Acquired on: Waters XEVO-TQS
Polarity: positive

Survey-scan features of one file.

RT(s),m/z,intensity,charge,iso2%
645,610.201,9.9e6,-,-
645,584.661,9.7e6,-,-
645,533.645,8.6e6,-,-
649,628.187,8.0e6,-,-
649,684.963,7.9e6,-,-
652,797.871,1.0e7,-,-
652,609.753,9.5e6,-,-
652,606.104,8.5e6,-,-
652,517.898,8.1e6,-,-
652,325.921,7.6e6,-,-
655,754.538,8.2e6,-,-
658,609.625,7.5e6,-,-
661,570.643,8.1e6,-,-
661,711.334,7.9e6,-,-
664,518.026,9.4e6,-,-
664,798.639,8.1e6,-,-
664,446.525,8.1e6,-,-
668,606.168,9.2e6,-,-
668,474.562,9.0e6,-,-
668,516.746,7.5e6,-,-
671,496.262,9.9e6,-,-
671,460.415,9.4e6,-,-
671,516.682,9.2e6,-,-
671,621.658,8.4e6,-,-
674,562.001,8.4e6,-,-
674,239.754,7.8e6,-,-
674,711.398,7.7e6,-,-
677,562.642,8.7e6,-,-
677,628.571,7.9e6,-,-
677,528.076,7.6e6,-,-
677,666.720,6.6e6,-,-
683,562.578,1.0e7,-,-
683,430.265,9.3e6,-,-
683,622.682,9.0e6,-,-
683,430.393,8.0e6,-,-
690,606.232,1.0e7,-,-
690,517.962,8.1e6,-,-
690,610.137,8.0e6,-,-
690,487.941,7.7e6,-,-
696,326.626,9.6e6,-,-
696,488.005,7.2e6,-,-
699,305.692,1.1e7,-,-
699,628.443,1.0e7,-,-
699,460.608,1.0e7,-,-
699,753.770,7.5e6,-,-
702,518.538,9.7e6,-,-
702,540.686,9.2e6,-,-
702,628.955,7.0e6,-,-
706,488.133,8.2e6,-,-
706,628.763,7.2e6,-,-
709,628.379,1.1e7,-,-
709,518.474,9.5e6,-,-
715,496.198,9.3e6,-,-
715,606.232,9.3e6,-,-
718,606.488,9.8e6,-,-
718,606.104,9.2e6,-,-
718,628.699,8.2e6,-,-
718,570.067,7.2e6,-,-
721,516.682,1.1e7,-,-
721,584.021,1.0e7,-,-
721,561.937,8.4e6,-,-
725,562.129,1.0e7,-,-
725,488.197,7.7e6,-,-
725,711.334,7.3e6,-,-
728,474.498,1.1e7,-,-
728,334.820,8.3e6,-,-
728,487.941,7.6e6,-,-
728,686.947,7.2e6,-,-
731,496.390,1.1e7,-,-
734,325.921,8.5e6,-,-
734,430.265,7.6e6,-,-
734,180.535,7.6e6,-,-
734,555.216,7.3e6,-,-
737,584.917,9.3e6,-,-
743,562.001,7.1e6,-,-
747,181.303,9.7e6,-,-
747,711.206,9.1e6,-,-
747,510.921,7.6e6,-,-
750,180.663,1.2e7,-,-
753,528.588,9.8e6,-,-
756,181.239,1.3e7,-,-
756,140.329,1.2e7,-,-
756,139.497,9.0e6,-,-
756,473.986,8.9e6,-,-
756,430.393,8.0e6,-,-
759,584.789,9.7e6,-,-
762,528.140,9.4e6,-,-
762,628.251,9.1e6,-,-
762,752.426,7.1e6,-,-
766,666.656,7.5e6,-,-
769,583.957,8.1e6,-,-
775,539.982,9.0e6,-,-
775,606.552,8.5e6,-,-
775,797.935,7.9e6,-,-
775,430.137,7.8e6,-,-
778,540.110,9.6e6,-,-
778,628.635,9.4e6,-,-
778,533.645,8.8e6,-,-
778,628.379,8.4e6,-,-
778,488.261,8.1e6,-,-
778,528.076,7.7e6,-,-
781,628.699,1.1e7,-,-
781,628.571,8.4e6,-,-
781,528.652,8.0e6,-,-
781,540.878,8.0e6,-,-
785,628.059,8.6e6,-,-
785,430.329,8.2e6,-,-
785,628.123,7.8e6,-,-
785,562.642,7.3e6,-,-
788,180.599,1.1e7,-,-
788,754.538,8.6e6,-,-
791,570.195,8.3e6,-,-
791,628.763,8.3e6,-,-
791,606.104,7.2e6,-,-
794,518.090,8.3e6,-,-
794,570.579,8.2e6,-,-
794,473.922,7.9e6,-,-
794,539.918,7.3e6,-,-
797,496.582,8.6e6,-,-
800,539.854,8.2e6,-,-
800,583.829,7.8e6,-,-
804,430.265,8.2e6,-,-
804,584.853,8.0e6,-,-
804,628.891,8.0e6,-,-
807,540.814,8.8e6,-,-
807,570.131,8.0e6,-,-
810,516.746,7.4e6,-,-
810,539.790,7.0e6,-,-
813,518.218,1.1e7,-,-
813,709.477,8.4e6,-,-
813,585.045,7.7e6,-,-
816,711.014,1.1e7,-,-
816,517.962,8.0e6,-,-
819,606.616,7.7e6,-,-
823,570.387,8.4e6,-,-
826,474.562,8.2e6,-,-
829,562.001,9.3e6,-,-
829,562.578,8.9e6,-,-
829,665.696,8.6e6,-,-
829,606.552,8.4e6,-,-
829,753.770,8.2e6,-,-
832,540.558,1.1e7,-,-
832,305.692,9.1e6,-,-
832,570.259,8.5e6,-,-
832,180.599,8.0e6,-,-
835,460.608,8.1e6,-,-
838,798.319,8.9e6,-,-
845,570.515,8.9e6,-,-
848,628.443,1.0e7,-,-
848,496.262,8.8e6,-,-
848,488.517,8.2e6,-,-
848,555.088,8.2e6,-,-
851,496.518,1.1e7,-,-
854,666.656,8.4e6,-,-
861,562.065,8.6e6,-,-
861,430.265,8.0e6,-,-
867,540.750,7.1e6,-,-
873,711.334,1.0e7,-,-
876,430.329,7.6e6,-,-
883,539.854,8.1e6,-,-
